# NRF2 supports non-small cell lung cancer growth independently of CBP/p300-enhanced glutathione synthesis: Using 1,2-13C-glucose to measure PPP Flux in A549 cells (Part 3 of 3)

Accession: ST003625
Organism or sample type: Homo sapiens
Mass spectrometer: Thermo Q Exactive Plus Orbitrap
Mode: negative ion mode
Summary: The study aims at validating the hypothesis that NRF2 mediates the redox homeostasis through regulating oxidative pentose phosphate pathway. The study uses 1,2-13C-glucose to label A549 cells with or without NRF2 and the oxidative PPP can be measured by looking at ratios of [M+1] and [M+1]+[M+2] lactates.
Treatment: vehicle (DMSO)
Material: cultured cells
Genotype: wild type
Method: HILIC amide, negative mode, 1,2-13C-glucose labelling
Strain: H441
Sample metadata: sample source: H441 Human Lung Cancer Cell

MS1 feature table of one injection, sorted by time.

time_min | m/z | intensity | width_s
8.98 | 114.055 | 1.2e6 | 4
8.98 | 119.034 | 4.6e5 | 2
8.99 | 96.968 | 1.8e6 | 4
8.99 | 88.039 | 1.3e6 | 2
8.99 | 123.901 | 4.3e5 | 2
9.00 | 89.023 | 1.7e6 | 1
9.01 | 61.987 | 3.7e6 | 2
9.03 | 82.953 | 4.0e6 | 3
9.03 | 61.987 | 3.9e6 | 4
9.03 | 119.034 | 4.6e5 | 3
9.04 | 127.000 | 1.2e6 | 2
9.05 | 91.030 | 8.5e5 | 1
9.06 | 84.950 | 1.4e6 | 2
9.06 | 127.000 | 1.3e6 | 2
9.07 | 96.968 | 1.8e6 | 9
9.07 | 91.030 | 8.6e5 | 2
9.07 | 82.953 | 4.1e6 | 2
9.07 | 116.927 | 2.5e6 | 36
9.08 | 88.039 | 1.3e6 | 2
9.09 | 89.023 | 1.7e6 | 13
9.09 | 84.950 | 1.4e6 | 2
9.09 | 111.019 | 1.0e6 | 14
9.09 | 119.034 | 4.2e5 | 1
9.10 | 94.979 | 5.1e5 | 82
9.11 | 82.953 | 4.1e6 | 3
9.11 | 88.039 | 1.4e6 | 5
9.11 | 127.000 | 1.3e6 | 5
9.11 | 61.987 | 3.9e6 | 2
9.12 | 119.034 | 4.3e5 | 2
9.13 | 84.950 | 1.4e6 | 3
9.14 | 114.055 | 1.1e6 | 9
9.16 | 91.030 | 8.8e5 | 3
9.16 | 119.034 | 4.4e5 | 2
9.17 | 61.987 | 3.9e6 | 7
9.17 | 127.000 | 1.3e6 | 3
9.17 | 135.020 | 6.4e5 | 155
9.18 | 82.953 | 4.0e6 | 3
9.18 | 73.028 | 5.5e5 | 101
9.20 | 88.039 | 1.2e6 | 2
9.20 | 114.055 | 1.1e6 | 5
9.20 | 82.953 | 4.1e6 | 4
9.22 | 88.039 | 1.3e6 | 4
9.22 | 127.000 | 1.2e6 | 5
9.22 | 119.034 | 4.4e5 | 4
9.23 | 96.968 | 1.7e6 | 12
9.26 | 119.034 | 4.4e5 | 4
9.27 | 61.987 | 3.5e6 | 1
9.28 | 127.000 | 1.3e6 | 11
9.28 | 123.901 | 4.4e5 | 17
9.29 | 88.039 | 1.2e6 | 1
9.30 | 61.987 | 3.6e6 | 3
9.30 | 84.950 | 1.4e6 | 2
9.30 | 88.039 | 1.3e6 | 4
9.31 | 82.953 | 4.0e6 | 3
9.31 | 89.023 | 1.8e6 | 5
9.31 | 114.055 | 1.1e6 | 8
9.31 | 111.019 | 9.8e5 | 14
9.32 | 61.017 | 5.0e6 | 1
9.32 | 119.034 | 4.8e5 | 4
9.33 | 121.028 | 5.1e5 | 66
9.34 | 61.987 | 3.7e6 | 4
9.34 | 84.950 | 1.6e6 | 1
9.35 | 89.023 | 1.8e6 | 3
9.35 | 82.953 | 4.1e6 | 2
9.36 | 88.039 | 1.2e6 | 1
9.36 | 91.030 | 9.2e5 | 7
9.36 | 134.017 | 4.9e5 | 41
9.37 | 82.953 | 4.0e6 | 3
9.39 | 88.039 | 1.2e6 | 5
9.39 | 119.034 | 4.3e5 | 2
9.40 | 84.950 | 1.5e6 | 2
9.40 | 114.055 | 9.8e5 | 2
9.40 | 119.034 | 4.4e5 | 4
9.42 | 96.968 | 1.6e6 | 1
9.42 | 114.055 | 1.0e6 | 12
9.45 | 96.968 | 1.7e6 | 2
9.45 | 123.901 | 4.3e5 | 13
9.47 | 96.968 | 1.7e6 | 2
9.48 | 89.023 | 1.8e6 | 9
9.48 | 88.039 | 1.2e6 | 3
9.49 | 91.030 | 9.2e5 | 4
9.50 | 82.953 | 4.1e6 | 3
9.50 | 84.950 | 1.4e6 | 4
9.51 | 61.987 | 3.7e6 | 5
9.51 | 127.000 | 1.1e6 | 4
9.51 | 115.003 | 5.5e5 | 201
9.51 | 84.950 | 1.4e6 | 1
9.52 | 96.968 | 1.7e6 | 7
9.52 | 88.039 | 1.3e6 | 3
9.52 | 82.953 | 4.2e6 | 1
9.52 | 111.019 | 1.0e6 | 16
9.52 | 119.034 | 5.0e5 | 6
9.55 | 84.950 | 1.4e6 | 2
9.56 | 82.953 | 4.1e6 | 2
9.56 | 127.000 | 1.2e6 | 4
9.58 | 82.953 | 4.0e6 | 3
9.58 | 61.987 | 3.6e6 | 3
9.58 | 89.023 | 1.8e6 | 4
9.58 | 84.950 | 1.5e6 | 3
9.58 | 88.039 | 1.2e6 | 2
9.59 | 134.017 | 4.9e5 | 104
9.61 | 88.039 | 1.3e6 | 3
9.61 | 119.034 | 4.6e5 | 3
9.61 | 84.950 | 1.4e6 | 3
9.62 | 61.987 | 3.7e6 | 3
9.62 | 127.000 | 1.2e6 | 3
9.63 | 91.030 | 9.7e5 | 4
9.63 | 116.927 | 1.9e6 | 17
9.63 | 96.968 | 1.7e6 | 12
9.63 | 119.034 | 5.3e5 | 1
9.63 | 123.901 | 3.9e5 | 6
9.65 | 91.030 | 8.7e5 | 1
9.66 | 88.039 | 1.1e6 | 3
9.67 | 82.953 | 4.1e6 | 4
9.67 | 127.000 | 1.2e6 | 3
9.67 | 61.987 | 3.6e6 | 2
9.67 | 89.023 | 1.8e6 | 5
9.68 | 88.039 | 1.1e6 | 1
9.70 | 88.039 | 1.2e6 | 1
9.71 | 61.987 | 3.6e6 | 4
9.71 | 84.950 | 1.5e6 | 3
9.72 | 88.039 | 1.1e6 | 2
9.72 | 91.030 | 9.0e5 | 2
9.72 | 119.034 | 5.0e5 | 4
9.73 | 89.023 | 1.8e6 | 3
9.74 | 82.953 | 4.0e6 | 3
9.74 | 127.000 | 1.2e6 | 6
9.75 | 88.039 | 1.2e6 | 3
9.75 | 130.086 | 6.1e5 | 52
9.75 | 84.950 | 1.4e6 | 3
9.75 | 114.055 | 9.8e5 | 1
9.76 | 91.030 | 9.2e5 | 2
9.76 | 61.987 | 3.6e6 | 1
9.77 | 82.953 | 3.9e6 | 2
9.77 | 89.023 | 1.8e6 | 3
9.78 | 61.017 | 4.9e6 | 1
9.78 | 119.034 | 4.8e5 | 2
9.79 | 61.987 | 3.5e6 | 1
9.79 | 127.000 | 1.2e6 | 3
9.79 | 82.953 | 3.8e6 | 1
9.80 | 88.039 | 1.2e6 | 3
9.81 | 61.987 | 3.4e6 | 2
9.81 | 82.953 | 3.9e6 | 1
9.82 | 96.968 | 1.6e6 | 5
9.82 | 84.950 | 1.4e6 | 1
9.82 | 91.030 | 9.0e5 | 1
9.84 | 82.953 | 4.0e6 | 3
9.84 | 119.034 | 4.5e5 | 3
9.84 | 88.039 | 1.2e6 | 4
9.87 | 84.950 | 1.4e6 | 4
9.87 | 89.023 | 1.8e6 | 5
9.87 | 91.030 | 9.3e5 | 3
9.87 | 61.987 | 3.4e6 | 3
9.88 | 82.953 | 4.1e6 | 2
9.88 | 111.019 | 1.1e6 | 16
9.88 | 119.034 | 4.7e5 | 2
9.89 | 82.953 | 4.0e6 | 4
9.90 | 88.039 | 1.2e6 | 2
9.91 | 119.034 | 5.1e5 | 2
9.92 | 82.953 | 4.0e6 | 2
9.92 | 61.987 | 3.4e6 | 2
9.92 | 84.950 | 1.5e6 | 1
9.92 | 127.000 | 1.1e6 | 2
9.93 | 89.023 | 1.9e6 | 9
9.93 | 91.030 | 9.7e5 | 8
9.93 | 119.034 | 5.3e5 | 3
9.93 | 127.000 | 1.3e6 | 1
9.93 | 111.019 | 1.1e6 | 10
9.94 | 88.039 | 1.2e6 | 2
9.95 | 84.950 | 1.4e6 | 2
9.98 | 61.987 | 3.3e6 | 1
9.98 | 84.950 | 1.4e6 | 1
9.99 | 82.953 | 4.0e6 | 3
9.99 | 123.901 | 4.3e5 | 31
9.99 | 119.034 | 4.9e5 | 3
10.00 | 88.039 | 1.2e6 | 3
10.01 | 61.987 | 3.6e6 | 9
10.01 | 127.000 | 1.1e6 | 2
10.01 | 114.055 | 8.9e5 | 3
10.05 | 88.039 | 1.1e6 | 4
10.05 | 82.953 | 4.1e6 | 4
10.06 | 84.950 | 1.4e6 | 3
10.06 | 116.927 | 1.8e6 | 7
10.06 | 127.000 | 1.2e6 | 4
10.07 | 154.947 | 1.1e6 | 296
10.07 | 96.968 | 1.6e6 | 3
10.09 | 89.023 | 1.8e6 | 4
10.09 | 84.950 | 1.4e6 | 1
10.09 | 91.030 | 9.6e5 | 4
10.09 | 114.055 | 8.5e5 | 2
10.11 | 82.953 | 4.1e6 | 5
10.12 | 88.039 | 1.1e6 | 3
10.12 | 96.968 | 1.5e6 | 4
10.12 | 114.055 | 9.5e5 | 2
10.14 | 82.953 | 4.1e6 | 2
10.14 | 127.000 | 1.2e6 | 5
10.15 | 61.987 | 3.5e6 | 2
10.15 | 88.039 | 1.1e6 | 2
10.16 | 84.950 | 1.4e6 | 2
10.17 | 82.953 | 4.0e6 | 3
10.19 | 89.023 | 1.8e6 | 4
10.19 | 91.030 | 9.8e5 | 3
10.19 | 84.950 | 1.4e6 | 2
10.19 | 88.039 | 1.1e6 | 1
10.21 | 61.987 | 3.3e6 | 3
10.21 | 127.000 | 1.1e6 | 5
10.22 | 116.927 | 1.8e6 | 4
10.23 | 61.017 | 4.9e6 | 1
10.23 | 111.019 | 1.1e6 | 83
10.24 | 91.030 | 8.9e5 | 2
10.24 | 89.023 | 1.8e6 | 2
10.24 | 96.968 | 1.5e6 | 3
10.25 | 119.034 | 4.8e5 | 4
10.26 | 88.039 | 1.1e6 | 3
10.26 | 91.030 | 9.3e5 | 1
10.27 | 82.953 | 4.0e6 | 3
10.27 | 119.034 | 4.3e5 | 1
10.28 | 84.950 | 1.5e6 | 5
10.28 | 193.026 | 3.3e5 | 239
10.28 | 116.927 | 1.7e6 | 4
10.28 | 114.055 | 8.7e5 | 11
10.29 | 82.953 | 4.2e6 | 2
10.29 | 61.987 | 3.3e6 | 5
10.29 | 89.023 | 1.8e6 | 2
10.29 | 96.969 | 1.5e6 | 2
10.31 | 91.030 | 9.6e5 | 4
10.31 | 89.023 | 1.8e6 | 3
10.31 | 88.039 | 1.1e6 | 4
10.33 | 61.987 | 3.2e6 | 5
10.33 | 127.000 | 1.3e6 | 6
10.33 | 82.953 | 4.2e6 | 4
10.33 | 94.979 | 5.0e5 | 71
10.36 | 84.950 | 1.4e6 | 2
10.36 | 127.000 | 1.1e6 | 4
10.38 | 89.023 | 1.9e6 | 3
10.38 | 88.039 | 1.1e6 | 1
10.38 | 119.034 | 4.8e5 | 1
10.40 | 84.950 | 1.4e6 | 1
10.40 | 91.030 | 9.5e5 | 3
10.40 | 119.034 | 4.8e5 | 3
10.40 | 123.901 | 4.0e5 | 17
10.41 | 61.987 | 3.2e6 | 7
10.43 | 82.953 | 4.0e6 | 3
10.43 | 84.950 | 1.5e6 | 2
10.43 | 127.000 | 1.2e6 | 4
10.44 | 121.029 | 4.2e5 | 2
10.44 | 89.023 | 1.8e6 | 3
10.44 | 91.030 | 9.6e5 | 3
10.45 | 88.039 | 1.1e6 | 5
10.45 | 191.019 | 7.6e5 | 264
10.45 | 84.950 | 1.4e6 | 1
10.45 | 114.055 | 8.5e5 | 23
10.46 | 119.034 | 5.1e5 | 4
10.46 | 61.017 | 5.0e6 | 1
10.47 | 88.039 | 1.1e6 | 1
10.48 | 84.950 | 1.4e6 | 2
10.48 | 82.953 | 4.1e6 | 2
10.48 | 127.000 | 1.1e6 | 6
10.51 | 61.987 | 3.1e6 | 4
10.51 | 84.950 | 1.5e6 | 2
10.52 | 61.017 | 4.9e6 | 1
10.54 | 96.968 | 1.5e6 | 3
10.54 | 82.953 | 4.2e6 | 3
10.54 | 127.000 | 1.1e6 | 1
10.54 | 88.039 | 1.1e6 | 2
10.55 | 82.953 | 3.9e6 | 2
10.57 | 88.039 | 1.0e6 | 2
10.58 | 84.950 | 1.4e6 | 3
10.59 | 89.023 | 1.8e6 | 10
10.60 | 88.039 | 1.1e6 | 4
10.60 | 61.987 | 3.1e6 | 6
10.61 | 130.086 | 5.0e5 | 84
10.61 | 121.028 | 4.9e5 | 94
10.61 | 82.953 | 4.0e6 | 2
10.61 | 119.034 | 5.2e5 | 2
10.63 | 82.953 | 4.2e6 | 2
10.63 | 84.950 | 1.5e6 | 3
10.63 | 127.000 | 1.2e6 | 4
10.63 | 91.030 | 9.6e5 | 7
10.65 | 96.968 | 1.5e6 | 6
10.65 | 123.901 | 3.9e5 | 33
10.66 | 61.017 | 4.9e6 | 2
10.66 | 91.030 | 9.2e5 | 2
10.67 | 82.953 | 4.1e6 | 5
10.67 | 88.039 | 1.1e6 | 1
10.67 | 61.987 | 3.2e6 | 3
10.68 | 84.950 | 1.4e6 | 3
10.68 | 119.034 | 5.0e5 | 3
10.70 | 89.023 | 1.8e6 | 4
10.70 | 88.039 | 1.1e6 | 2
10.70 | 91.030 | 9.4e5 | 3
10.71 | 84.950 | 1.4e6 | 1
10.72 | 119.034 | 5.1e5 | 2
10.72 | 88.039 | 1.0e6 | 2
10.73 | 91.030 | 8.8e5 | 1
10.74 | 84.950 | 1.5e6 | 2
10.74 | 88.039 | 9.5e5 | 2
10.74 | 119.034 | 4.9e5 | 2
10.76 | 127.000 | 1.1e6 | 3
10.78 | 61.017 | 4.9e6 | 2
10.78 | 89.023 | 1.8e6 | 5
10.78 | 127.000 | 1.1e6 | 2
10.79 | 84.950 | 1.4e6 | 5
10.80 | 61.987 | 3.0e6 | 3
10.80 | 88.039 | 9.9e5 | 6
10.81 | 82.953 | 4.1e6 | 1
10.82 | 127.000 | 1.1e6 | 2
10.82 | 96.968 | 1.4e6 | 2
10.82 | 114.055 | 6.8e5 | 4
10.85 | 89.023 | 1.9e6 | 11
10.85 | 61.987 | 3.1e6 | 8
10.86 | 127.000 | 1.2e6 | 4
10.86 | 91.030 | 9.4e5 | 8
10.86 | 119.034 | 5.0e5 | 4
10.87 | 82.953 | 4.1e6 | 6
10.89 | 96.968 | 1.4e6 | 1
10.89 | 114.055 | 7.5e5 | 2
10.90 | 135.020 | 4.2e5 | 23
10.91 | 127.000 | 1.1e6 | 2
10.92 | 119.034 | 4.8e5 | 2
10.92 | 96.968 | 1.4e6 | 1
10.94 | 91.030 | 9.3e5 | 2
10.94 | 119.034 | 5.0e5 | 3
10.94 | 88.039 | 1.0e6 | 7
10.95 | 84.950 | 1.4e6 | 2
10.95 | 127.000 | 1.1e6 | 3
10.98 | 82.953 | 3.9e6 | 2
10.98 | 114.055 | 7.2e5 | 9
10.99 | 96.968 | 1.4e6 | 9
10.99 | 91.030 | 9.2e5 | 1
11.00 | 123.901 | 3.8e5 | 2
11.02 | 84.950 | 1.5e6 | 6
11.02 | 127.000 | 1.1e6 | 2
11.04 | 91.030 | 9.2e5 | 3
11.05 | 82.953 | 4.1e6 | 3
11.06 | 88.039 | 9.9e5 | 3
11.06 | 61.017 | 5.0e6 | 1
11.06 | 61.987 | 2.9e6 | 2
11.08 | 91.030 | 9.8e5 | 3
11.09 | 82.953 | 4.3e6 | 5
11.09 | 84.950 | 1.5e6 | 5
11.09 | 116.927 | 1.4e6 | 5
11.09 | 114.055 | 7.2e5 | 3
11.10 | 89.023 | 1.9e6 | 5
11.10 | 91.030 | 9.5e5 | 2
11.10 | 119.034 | 5.2e5 | 2
11.11 | 96.968 | 1.4e6 | 6
11.11 | 61.987 | 3.0e6 | 4
11.13 | 127.000 | 1.1e6 | 7
11.14 | 91.030 | 9.4e5 | 1
11.14 | 89.023 | 1.9e6 | 6
11.15 | 116.927 | 1.3e6 | 3
11.15 | 114.055 | 6.4e5 | 1
11.16 | 84.950 | 1.4e6 | 3
11.16 | 135.020 | 3.7e5 | 2
11.16 | 61.987 | 2.8e6 | 2
11.16 | 119.034 | 4.7e5 | 3
11.17 | 123.901 | 3.6e5 | 23
11.18 | 96.968 | 1.3e6 | 2
11.18 | 91.030 | 9.0e5 | 2
11.18 | 114.055 | 6.9e5 | 2
11.19 | 82.953 | 3.9e6 | 1
11.19 | 88.039 | 9.8e5 | 8
11.21 | 96.968 | 1.4e6 | 2
11.21 | 82.953 | 4.0e6 | 2
11.21 | 88.039 | 9.3e5 | 1
11.22 | 127.000 | 1.2e6 | 5
11.24 | 82.953 | 4.1e6 | 3
11.24 | 88.039 | 9.3e5 | 5
11.24 | 84.950 | 1.4e6 | 3
11.24 | 96.968 | 1.3e6 | 2
11.24 | 119.034 | 5.6e5 | 4
11.25 | 89.023 | 1.8e6 | 2
11.27 | 89.023 | 1.9e6 | 2
11.27 | 135.020 | 3.8e5 | 6
11.27 | 116.927 | 1.4e6 | 6
11.27 | 96.968 | 1.3e6 | 2
11.29 | 84.950 | 1.5e6 | 2
11.29 | 127.000 | 1.0e6 | 3
11.30 | 88.039 | 9.1e5 | 2
11.31 | 61.017 | 5.1e6 | 5
11.32 | 91.030 | 9.2e5 | 1
11.32 | 119.034 | 4.8e5 | 6
11.32 | 127.000 | 1.1e6 | 1
11.33 | 82.953 | 4.2e6 | 2
11.33 | 96.968 | 1.3e6 | 4
11.33 | 114.055 | 6.2e5 | 4
11.33 | 61.017 | 5.1e6 | 3
11.33 | 84.950 | 1.5e6 | 5
11.33 | 127.000 | 1.1e6 | 3
11.35 | 96.968 | 1.3e6 | 1
11.35 | 91.030 | 9.2e5 | 1
11.35 | 88.039 | 9.2e5 | 5
11.36 | 119.034 | 5.0e5 | 2
11.36 | 82.953 | 4.1e6 | 1
11.37 | 114.055 | 5.9e5 | 3
11.39 | 82.953 | 4.1e6 | 1
11.39 | 89.023 | 1.8e6 | 1
11.39 | 96.968 | 1.3e6 | 4
11.39 | 127.000 | 1.0e6 | 1
